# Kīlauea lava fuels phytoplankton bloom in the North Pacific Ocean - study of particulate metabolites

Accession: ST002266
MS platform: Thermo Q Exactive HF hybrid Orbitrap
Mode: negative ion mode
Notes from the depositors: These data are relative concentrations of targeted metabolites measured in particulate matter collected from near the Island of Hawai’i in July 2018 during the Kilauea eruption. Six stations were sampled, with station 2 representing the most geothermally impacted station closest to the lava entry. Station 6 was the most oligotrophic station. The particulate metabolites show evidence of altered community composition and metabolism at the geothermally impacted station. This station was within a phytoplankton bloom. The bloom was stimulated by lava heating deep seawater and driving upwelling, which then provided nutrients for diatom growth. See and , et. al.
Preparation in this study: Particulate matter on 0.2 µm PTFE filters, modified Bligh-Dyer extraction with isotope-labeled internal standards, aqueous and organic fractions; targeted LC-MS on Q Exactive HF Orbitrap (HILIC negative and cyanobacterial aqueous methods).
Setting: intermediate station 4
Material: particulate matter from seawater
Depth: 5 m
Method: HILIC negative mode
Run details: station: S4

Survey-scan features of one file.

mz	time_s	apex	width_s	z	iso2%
128.8912	654	3.9e7	11	1	-
135.0289	654	5.1e5	10	-	-
203.0559	654	4.2e5	7	1	-
234.9206	654	4.2e5	6	-	-
144.8688	655	9.0e6	11	-	-
146.8659	655	9.0e6	11	-	-
148.8629	655	3.1e6	11	-	-
150.8598	655	4.0e5	11	-	-
130.8883	659	4.5e7	11	1	43
134.8826	659	3.5e6	11	-	-
243.0989	659	1.5e6	7	1	-
345.1309	659	4.9e5	5	1	-
61.9871	660	1.5e6	44	-	-
215.0327	660	1.2e6	7	1	35
232.9248	660	1.2e6	3	-	-
286.9124	660	1.0e6	4	-	-
174.8387	660	9.8e5	4	-	-
110.9250	660	8.4e5	4	1	67
126.9027	660	7.6e5	6	-	-
162.8418	660	7.5e5	4	-	-
155.9104	660	7.2e5	4	-	-
312.9089	660	7.1e5	5	1	38
164.8390	660	6.9e5	5	-	-
157.9075	660	5.9e5	4	-	-
176.8361	660	5.6e5	4	-	-
288.9095	660	4.6e5	4	-	-
258.9214	660	4.4e5	4	-	-
330.9195	660	4.3e5	3	-	-
96.9687	661	3.5e6	57	-	-
132.8669	661	2.4e6	29	-	-
134.8642	661	1.9e6	21	-	-
134.8937	661	1.7e6	17	-	-
98.9657	661	1.5e6	55	-	-
136.8622	661	7.4e5	21	-	-
136.8908	661	6.2e5	15	-	-
167.8361	662	6.1e5	63	-	-
108.9364	662	6.0e5	34	-	-
123.9011	665	6.7e5	8	-	-
60.9831	666	3.9e5	6	-	-
61.9871	667	1.7e6	8	-	-
248.9735	668	2.5e7	208	-	-
78.9177	668	2.5e6	37	-	-
155.0585	669	5.4e5	10	1	-
80.9157	670	2.9e6	41	-	-
123.9011	673	6.4e5	6	-	-
61.9871	680	1.7e6	12	-	-
106.0400	680	4.3e5	4	-	-
210.9315	681	9.6e5	47	-	-
166.0537	682	6.4e5	205	1	-
254.8823	682	4.5e5	62	-	-
124.0064	685	3.0e6	15	-	-
252.8844	685	3.9e5	66	-	-
61.9871	687	1.7e6	31	-	-
60.9831	687	4.5e5	11	-	-
255.2333	688	7.5e5	415	-	-
249.9769	688	4.6e5	209	-	-
128.0315	690	7.4e5	14	-	-
208.9344	691	2.3e6	47	-	-
76.9689	691	7.2e5	27	-	-
129.0183	691	3.9e5	11	-	-
178.0365	692	9.8e5	10	1	-
169.8333	692	8.0e5	60	-	-
116.9275	692	5.9e5	63	-	-
286.9124	693	6.7e5	41	-	-
172.9573	693	5.2e5	63	-	-
60.9830	695	4.1e5	12	-	-
191.0557	697	1.0e6	10	1	-
61.0010	697	3.9e5	21	-	-
145.0610	698	9.0e5	9	-	-
123.9011	698	7.1e5	38	-	-
389.1265	700	1.0e7	9	-	-
353.1498	700	4.2e6	10	-	-
391.1233	700	3.2e6	9	-	-
388.1232	700	1.3e6	9	-	-
433.0760	700	1.2e6	11	-	-
435.0739	700	1.2e6	12	-	-
377.0862	700	1.0e6	9	1	28
76.9689	700	7.9e5	59	-	-
352.1464	700	5.0e5	11	-	-
390.1197	700	4.8e5	8	-	-
341.1094	700	4.0e5	9	1	-
94.9795	701	4.0e6	117	-	-
267.0725	702	6.5e6	9	1	2
165.0186	703	1.3e6	9	1	-
121.0285	703	6.6e5	9	-	-
61.0006	703	4.4e5	43	-	-
331.1152	705	8.9e5	9	1	-
287.1253	706	5.9e5	8	1	-
60.9829	706	4.6e5	9	-	-
219.0509	708	2.5e6	10	1	-
80.9157	711	2.1e6	49	-	-
61.9871	715	1.4e6	4	-	-
71.0127	718	5.8e5	11	-	-
115.0026	719	1.7e6	10	-	-
165.0187	722	2.0e6	9	1	-
121.0285	722	7.9e5	11	-	-
134.8937	725	1.5e7	4	-	-
197.8076	725	9.2e6	5	-	-
136.8908	725	5.0e6	4	-	-
232.9247	725	2.2e6	4	-	-
135.8939	725	1.7e6	4	-	-
286.9125	725	1.6e6	4	-	-
132.8669	725	1.3e6	92	-	-
194.9055	725	7.3e5	26	-	-
288.9095	725	6.1e5	4	-	-
351.0416	727	3.0e6	12	1	2
61.9871	727	1.4e6	18	-	-
346.0564	727	4.2e5	12	1	-
60.9830	731	5.0e5	15	-	-
61.9871	737	1.5e6	11	-	-
74.9926	737	6.3e5	89	-	-
60.9830	741	4.5e5	17	-	-
78.9177	743	1.6e6	13	-	-
96.9687	745	1.5e6	7	-	-
102.0550	746	1.2e6	6	-	-
146.0450	747	9.9e6	6	1	1
128.0344	747	1.5e6	6	-	-
331.0465	747	4.3e5	7	-	-
500.2032	748	1.1e6	5	-	-
202.0031	748	3.9e5	10	-	-
317.0552	749	4.8e6	8	1	4
435.0740	749	1.5e6	9	-	-
433.0760	750	1.5e6	9	-	-
388.1233	750	6.9e5	9	-	-
335.0991	750	3.9e5	9	1	-
389.1266	750	5.1e6	9	-	-
353.1498	750	4.3e6	9	-	-
391.1234	750	1.6e6	9	-	-
352.1464	752	5.4e5	10	-	-
106.0400	756	4.3e5	9	-	-
96.9687	758	1.8e6	13	-	-
169.8333	758	5.3e5	60	-	-
80.9157	760	2.0e6	73	-	-
60.9829	760	4.8e5	9	-	-
132.0293	761	8.5e5	8	-	-
78.9177	763	1.7e6	26	-	-
60.9826	763	4.5e5	8	-	-
74.9926	772	6.7e5	36	-	-
61.9871	774	1.5e6	30	-	-
60.9831	775	5.3e5	15	-	-
167.8361	777	4.2e5	49	-	-
61.9871	778	1.5e6	23	-	-
77.0534	784	8.4e5	8	-	-
121.0434	785	8.0e6	8	1	-
117.0183	785	1.4e6	8	1	-
78.9177	786	1.4e6	16	-	-
147.0291	786	4.5e5	10	-	-
171.0155	796	9.0e5	8	-	-
60.9829	798	4.9e5	10	-	-
61.1146	799	3.9e5	15	-	-
123.9011	806	8.9e5	101	-	-
98.9657	806	5.4e5	7	-	-
346.8723	808	7.3e5	140	-	-
61.0006	808	6.3e5	40	-	-
60.9829	813	5.1e5	8	-	-
61.1145	813	3.9e5	8	-	-
106.0400	817	7.1e5	11	-	-
165.0186	822	9.5e5	9	-	-
60.9830	823	5.5e5	9	-	-
96.9687	824	1.0e6	35	-	-
133.0133	827	1.9e6	9	1	-
348.8699	830	6.4e5	102	-	-
106.0400	835	1.8e6	5	-	-
61.1146	838	4.2e5	13	-	-
60.9830	842	6.0e5	14	-	-
61.9871	844	1.4e6	55	-	-
123.9011	844	1.1e6	27	-	-
61.0005	847	6.2e5	11	-	-
90.9702	848	2.4e6	204	-	-
74.9926	849	8.4e5	80	-	-
94.9795	851	1.8e6	24	-	-
148.9611	852	5.0e5	101	-	-
96.9687	853	9.3e5	18	-	-
60.9829	854	5.6e5	12	-	-
134.8938	859	2.2e7	4	-	-
136.8908	859	7.2e6	4	-	-
116.9276	859	1.7e6	4	-	-
169.8334	859	1.6e6	4	-	-
167.8361	859	1.2e6	4	-	-
171.8310	859	7.3e5	7	-	-
61.9871	861	1.3e6	14	-	-
60.9830	861	5.7e5	29	-	-
149.0084	864	8.3e5	5	-	-
367.0364	864	4.7e5	12	-	-
103.9979	864	4.7e5	10	-	-
61.0170	864	4.3e5	5	-	-
171.9907	865	3.5e6	5	-	-
339.9047	866	4.0e5	34	-	-
97.0288	868	7.8e5	4	-	-
96.8881	868	6.2e5	4	-	-
140.9766	868	1.9e6	6	-	-
95.9832	868	1.4e6	7	-	-
95.9511	868	8.8e5	11	-	-
96.9084	868	5.1e5	11	-	-
195.6296	868	4.9e5	7	-	-
79.9562	869	1.9e7	23	-	-
97.9583	869	1.9e7	20	-	-
195.9266	869	6.1e6	24	-	-
97.2050	869	2.6e6	10	-	-
96.7138	869	2.5e6	9	-	-
